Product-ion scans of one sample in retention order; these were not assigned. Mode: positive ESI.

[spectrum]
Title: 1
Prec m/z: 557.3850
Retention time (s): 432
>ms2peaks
145.0625, 30
161.1344, 40
171.0797, 40
174.0492, 38
249.1491, 57
277.1588, 48
280.3190, 40
281.1886, 65
359.1674, 67
385.2789, 36
500.3257, 45
519.4019, 53
542.4506, 85
557.3789, 100

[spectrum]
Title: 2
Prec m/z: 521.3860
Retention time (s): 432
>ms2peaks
136.9928, 45
144.0862, 43
176.0622, 44
184.0732, 43
233.0854, 27
239.1951, 40
249.1128, 37
259.1080, 36
347.1219, 80
433.0962, 38
440.3156, 28
481.2881, 100
505.4080, 69
513.2197, 78

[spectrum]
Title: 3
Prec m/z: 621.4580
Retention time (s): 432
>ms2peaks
277.1625, 100
311.2946, 37
321.1922, 46
336.1418, 31
340.2279, 25
342.1183, 25
499.4266, 33
579.4354, 28
581.4157, 78
582.4363, 59
587.4695, 33
602.3934, 25
603.4311, 46
619.4644, 27

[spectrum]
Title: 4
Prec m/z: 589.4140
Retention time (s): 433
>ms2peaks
129.0646, 23
129.0724, 36
193.0992, 53
195.0981, 24
195.1174, 23
241.0989, 24
249.1788, 35
253.1466, 20
277.1594, 73
295.0720, 24
309.1746, 100
309.1881, 59
559.4037, 80
560.4044, 23

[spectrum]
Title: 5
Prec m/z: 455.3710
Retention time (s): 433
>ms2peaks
144.0815, 100
145.0857, 7
161.1066, 6
163.1405, 5
190.1477, 3
201.1068, 5
326.9660, 3
386.1843, 3
391.2960, 6
393.3500, 3
413.9951, 3
420.3769, 3
423.3192, 4
438.3812, 3

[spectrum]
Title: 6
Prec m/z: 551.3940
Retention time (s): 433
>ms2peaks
159.0786, 28
209.0948, 35
235.1150, 67
235.1668, 27
236.1141, 27
239.1435, 73
249.1335, 40
251.1517, 36
277.1589, 100
278.1612, 38
295.1570, 32
295.1751, 82
533.3901, 73
534.4016, 56

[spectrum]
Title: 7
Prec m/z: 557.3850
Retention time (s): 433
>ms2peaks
147.0817, 22
170.0969, 27
197.0950, 32
219.0832, 32
235.1118, 23
277.1503, 56
277.1630, 61
278.1536, 23
279.2385, 25
282.1972, 30
513.4074, 29
519.4028, 100
541.4116, 25
557.3901, 30

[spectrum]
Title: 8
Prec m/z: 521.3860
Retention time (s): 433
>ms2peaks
185.0810, 90
211.1524, 61
219.0909, 49
225.0592, 76
235.1397, 91
237.1517, 100
249.1451, 74
254.0843, 55
281.0519, 92
320.2277, 72
343.0616, 60
406.0544, 90
415.1922, 54
426.2898, 48

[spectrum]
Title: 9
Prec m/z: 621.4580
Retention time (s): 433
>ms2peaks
309.1927, 38
344.1306, 18
400.9935, 26
499.4331, 19
525.8185, 19
563.5092, 19
579.4146, 19
580.4216, 44
581.4119, 68
582.4172, 23
582.4510, 42
589.3817, 24
603.4205, 18
621.4496, 100

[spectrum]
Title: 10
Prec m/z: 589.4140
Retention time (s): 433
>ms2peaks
182.1044, 18
207.1176, 25
209.1375, 22
211.1489, 18
235.1104, 39
235.1375, 27
249.1324, 33
251.1453, 24
277.1605, 38
295.1736, 23
309.1850, 100
327.1863, 20
335.2217, 34
559.4136, 69

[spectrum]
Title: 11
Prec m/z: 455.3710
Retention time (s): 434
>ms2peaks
144.0798, 100
145.0858, 34
176.0665, 15
176.1091, 12
193.1866, 14
219.0895, 13
238.1199, 18
286.2497, 11
303.3029, 14
343.2976, 10
411.3254, 14
415.3520, 16
438.3668, 33
438.3880, 11

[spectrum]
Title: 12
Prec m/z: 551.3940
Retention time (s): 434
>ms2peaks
81.0735, 14
145.1003, 17
229.0979, 12
240.0929, 18
242.0764, 43
242.1019, 13
272.1638, 15
279.1781, 25
294.1807, 14
295.1664, 11
298.0727, 13
512.2864, 19
513.3918, 15
551.3909, 100

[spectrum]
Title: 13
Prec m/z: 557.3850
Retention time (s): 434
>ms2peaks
131.0489, 25
173.0736, 18
173.0922, 18
185.0954, 20
209.1339, 19
259.1451, 18
261.2186, 25
277.1604, 42
279.1770, 20
281.1837, 57
300.1626, 22
515.3888, 17
519.4099, 100
557.3864, 21

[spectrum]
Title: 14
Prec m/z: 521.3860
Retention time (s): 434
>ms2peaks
133.0882, 44
159.0881, 31
239.0695, 29
249.1572, 37
262.1596, 100
281.0566, 80
282.1609, 29
322.0630, 53
339.2762, 49
360.2758, 28
401.1213, 31
402.9856, 39
483.3861, 31
485.1547, 47

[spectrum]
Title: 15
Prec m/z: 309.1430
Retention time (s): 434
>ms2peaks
129.0705, 52
135.0830, 43
145.1065, 40
161.0662, 51
178.0695, 44
189.0881, 47
193.1011, 40
235.1527, 58
266.9915, 100
267.0054, 81
268.0630, 81
268.9710, 71
270.0645, 57
279.1694, 47

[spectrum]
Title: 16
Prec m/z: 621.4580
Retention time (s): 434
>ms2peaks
204.0999, 7
211.1063, 5
261.1226, 5
275.1658, 6
279.1680, 6
311.2077, 15
311.2962, 7
325.2343, 8
576.4691, 6
581.4320, 7
582.3611, 5
582.4495, 100
583.4406, 73
604.4528, 6

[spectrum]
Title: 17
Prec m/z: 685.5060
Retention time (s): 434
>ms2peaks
349.2348, 8
350.2378, 1
351.2568, 1
405.2554, 2
639.4969, 1
647.4725, 2
647.5063, 1
666.4597, 1
685.5005, 100

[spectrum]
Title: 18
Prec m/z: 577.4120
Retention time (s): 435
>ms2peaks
239.1377, 12
253.1844, 24
279.1749, 25
281.1903, 14
535.3858, 100
536.3724, 16
536.3950, 34
537.3821, 21
541.4003, 12
559.4105, 63
560.4310, 29
562.4058, 18
575.4076, 13
577.4119, 71

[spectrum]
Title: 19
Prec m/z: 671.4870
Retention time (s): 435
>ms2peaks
333.2612, 9
335.2283, 14
378.2467, 13
391.2557, 12
432.2832, 14
503.3770, 9
542.3876, 9
583.3978, 100
584.3970, 13
588.4199, 9
606.4550, 21
653.4728, 27
654.4637, 18
654.4981, 21

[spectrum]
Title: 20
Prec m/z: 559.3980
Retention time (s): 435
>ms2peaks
93.0715, 16
145.0679, 14
171.0782, 14
171.1196, 22
206.1087, 17
225.1303, 23
279.1734, 32
280.1814, 18
281.1863, 100
426.3518, 29
506.3727, 16
519.4193, 35
541.4066, 42
542.4166, 17

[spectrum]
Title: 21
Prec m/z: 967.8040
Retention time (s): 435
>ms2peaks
282.0476, 33
464.2659, 29
549.0073, 41
624.4140, 32
637.4973, 58
638.4980, 71
671.4241, 29
671.5113, 45
686.5041, 33
687.5228, 100
688.5379, 29
875.6987, 29
949.7263, 52
950.7258, 55

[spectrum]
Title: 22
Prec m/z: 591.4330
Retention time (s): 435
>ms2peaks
159.1113, 15
212.0758, 16
254.0817, 14
262.2473, 35
263.2529, 15
279.1777, 29
311.2879, 13
335.2241, 24
336.2040, 37
499.4283, 12
551.3806, 12
559.4175, 29
572.3701, 13
591.4254, 100

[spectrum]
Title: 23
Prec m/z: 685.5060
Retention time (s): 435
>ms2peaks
349.2327, 5
350.2391, 1
405.2568, 4
647.4728, 1
685.5008, 100

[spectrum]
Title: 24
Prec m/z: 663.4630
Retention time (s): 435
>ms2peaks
236.1299, 1
309.0758, 1
337.2770, 1
351.2421, 1
495.2542, 1
608.3903, 1
613.4771, 1
621.4682, 6
622.4288, 1
622.4909, 1
623.4209, 1
623.4408, 1
644.4758, 1
663.4614, 100

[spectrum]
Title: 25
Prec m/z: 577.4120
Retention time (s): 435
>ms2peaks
143.0879, 29
181.1005, 19
199.1488, 22
279.1804, 20
281.1897, 27
282.1831, 22
297.1876, 22
532.4102, 19
535.3874, 100
536.3879, 20
537.3782, 34
559.4039, 53
559.4277, 52
560.4177, 46

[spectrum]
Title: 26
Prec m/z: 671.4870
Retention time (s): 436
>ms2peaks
133.0842, 6
335.2270, 11
336.2260, 6
418.2671, 6
459.2923, 9
531.3737, 7
583.4014, 45
584.4083, 18
597.4023, 6
606.4580, 12
640.4867, 9
653.4788, 13
654.4746, 19
671.4896, 100

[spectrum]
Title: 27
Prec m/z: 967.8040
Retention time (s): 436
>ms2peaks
86.0950, 22
282.0438, 25
353.2691, 27
415.0482, 34
418.1787, 31
615.3008, 22
624.0446, 26
637.4673, 26
638.4861, 26
671.5176, 100
687.5411, 64
833.7032, 29
905.5645, 29
965.7527, 24

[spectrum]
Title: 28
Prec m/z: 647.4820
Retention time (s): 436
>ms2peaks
261.2312, 2
337.2814, 3
391.2464, 4
535.3325, 14
536.3348, 4
548.4404, 4
580.4089, 2
580.4317, 6
591.3921, 3
592.3997, 5
595.5132, 2
608.4634, 6
614.4896, 5
647.4859, 100

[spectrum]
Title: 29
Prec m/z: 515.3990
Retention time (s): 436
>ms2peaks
160.0743, 36
174.0523, 33
175.0605, 21
175.0871, 78
176.0683, 100
191.0779, 19
192.0757, 19
192.0873, 22
193.0950, 16
246.1187, 27
403.2312, 81
497.4077, 39
498.4083, 23
498.4326, 20

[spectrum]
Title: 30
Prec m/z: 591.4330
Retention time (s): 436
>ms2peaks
235.1511, 52
250.2534, 47
262.2519, 60
279.1785, 45
298.1777, 38
313.2249, 40
335.2226, 68
336.1955, 69
337.1935, 51
354.1970, 63
531.4290, 42
559.4076, 100
559.4398, 84
560.4141, 63

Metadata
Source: Lecanicillium psalliotae
Instrument: Xevo TQ MS
Study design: Pure cultures of the hyperparasitic fungus Lecanicillium psalliotae were grown on different solid substrates (oats, brown rice, white rice, coffee) to compare their metabolite profiles. Runs include blanks and a pooled QC.
Medium: coffee
Strain: H35
Study: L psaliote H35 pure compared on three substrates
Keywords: Hyperparasite fungi
